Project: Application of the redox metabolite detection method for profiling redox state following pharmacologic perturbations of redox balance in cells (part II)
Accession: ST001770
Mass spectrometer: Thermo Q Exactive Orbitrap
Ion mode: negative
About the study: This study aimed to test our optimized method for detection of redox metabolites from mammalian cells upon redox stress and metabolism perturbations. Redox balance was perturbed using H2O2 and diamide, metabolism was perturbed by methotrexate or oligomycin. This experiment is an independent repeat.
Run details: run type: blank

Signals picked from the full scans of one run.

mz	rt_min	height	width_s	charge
288.887	10.64	6.8e4	120	-
500.815	10.68	4.4e4	52	-
74.994	10.72	1.0e5	311	-
352.895	10.75	1.0e5	90	-
370.863	10.75	7.2e4	234	-
154.948	10.75	6.0e4	68	-
206.937	10.79	5.1e4	74	-
311.891	10.79	4.7e4	31	-
91.022	10.90	6.8e5	24	-
222.915	10.94	2.0e5	269	-
96.978	10.94	5.1e4	81	-
191.129	10.94	4.3e4	24	-
394.852	11.01	1.2e5	173	-
121.030	11.08	1.7e6	9	-
133.014	11.08	1.5e5	157	-
103.004	11.08	5.5e4	116	-
122.968	11.16	5.7e5	46	-
73.030	11.19	4.3e5	46	-
116.929	11.23	6.5e5	13	-
264.899	11.23	1.1e5	259	-
121.030	11.26	1.3e6	24	-
145.014	11.26	5.5e4	232	-
306.897	11.37	4.0e4	20	-
611.148	11.39	4.6e4	24	-
100.986	11.45	8.3e5	28	-
224.907	11.48	1.5e5	257	-
84.009	11.59	1.6e5	363	-
121.030	11.70	1.3e6	18	-
100.986	11.70	7.8e5	44	-
336.889	11.70	4.0e4	11	-
116.929	11.74	7.3e5	37	-
91.022	11.78	6.3e5	15	-
216.934	11.88	4.2e4	236	-
143.108	11.92	7.7e5	59	-
91.022	11.96	6.8e5	33	1
122.968	12.10	5.1e5	39	-
121.030	12.14	1.2e6	9	-
248.973	12.14	5.1e4	5	-
96.970	12.18	6.9e5	42	-
90.971	12.25	2.4e5	274	-
300.875	12.25	4.8e4	48	-
121.030	12.32	1.1e6	11	-
96.960	12.32	3.5e5	136	-
118.942	12.32	1.7e5	269	-
158.935	12.32	1.4e5	227	-
216.919	12.32	5.3e4	26	-
100.986	12.40	7.7e5	55	-
260.883	12.40	6.7e4	24	-
121.030	12.47	9.7e5	9	-
280.873	12.50	6.4e4	142	-
320.875	12.50	4.0e4	25	-
96.970	12.58	8.6e5	24	-
94.993	12.58	2.5e5	70	-
330.881	12.58	1.1e5	124	-
116.929	12.61	6.6e5	31	-
122.968	12.61	4.5e5	20	-
436.846	12.61	1.0e5	125	-
346.845	12.61	6.5e4	99	-
286.891	12.61	4.6e4	46	-
115.076	12.69	3.6e5	90	-
159.103	12.69	4.1e4	120	-
264.908	12.71	2.4e5	160	-
370.873	12.71	1.4e5	135	-
224.916	12.72	4.1e5	161	-
304.901	12.72	1.1e5	123	-
158.944	12.76	2.6e5	188	-
472.822	12.76	5.8e4	50	-
406.850	12.76	5.5e4	90	-
352.863	12.80	4.4e4	55	-
340.878	12.87	4.3e4	82	-
91.022	12.91	6.6e5	33	-
78.959	12.91	2.0e5	57	-
121.030	12.94	9.8e5	22	-
94.981	12.94	9.7e5	22	-
116.929	12.94	7.4e5	20	-
143.108	12.94	7.0e5	182	-
220.919	12.94	5.7e4	44	-
134.895	12.94	4.6e4	28	-
118.952	13.02	1.5e5	77	-
388.839	13.02	4.3e4	47	-
94.993	13.05	4.1e5	22	-
78.959	13.09	2.0e5	20	-
117.929	13.12	9.2e4	197	-
282.906	13.16	4.1e4	92	-
94.993	13.23	5.3e5	11	-
94.981	13.31	8.4e5	79	-
73.030	13.31	4.0e5	9	-
122.968	13.31	3.9e5	13	-
118.952	13.31	1.7e5	112	-
300.885	13.31	1.2e5	101	-
258.891	13.31	5.6e4	133	-
238.910	13.31	5.3e4	55	-
402.834	13.31	4.3e4	58	-
96.970	13.34	1.1e6	101	-
116.929	13.34	6.4e5	15	-
220.900	13.45	8.3e4	109	-
73.029	13.49	4.0e5	24	-
122.968	13.49	3.8e5	26	-
260.892	13.49	1.3e5	114	-
116.929	13.67	6.3e5	9	-
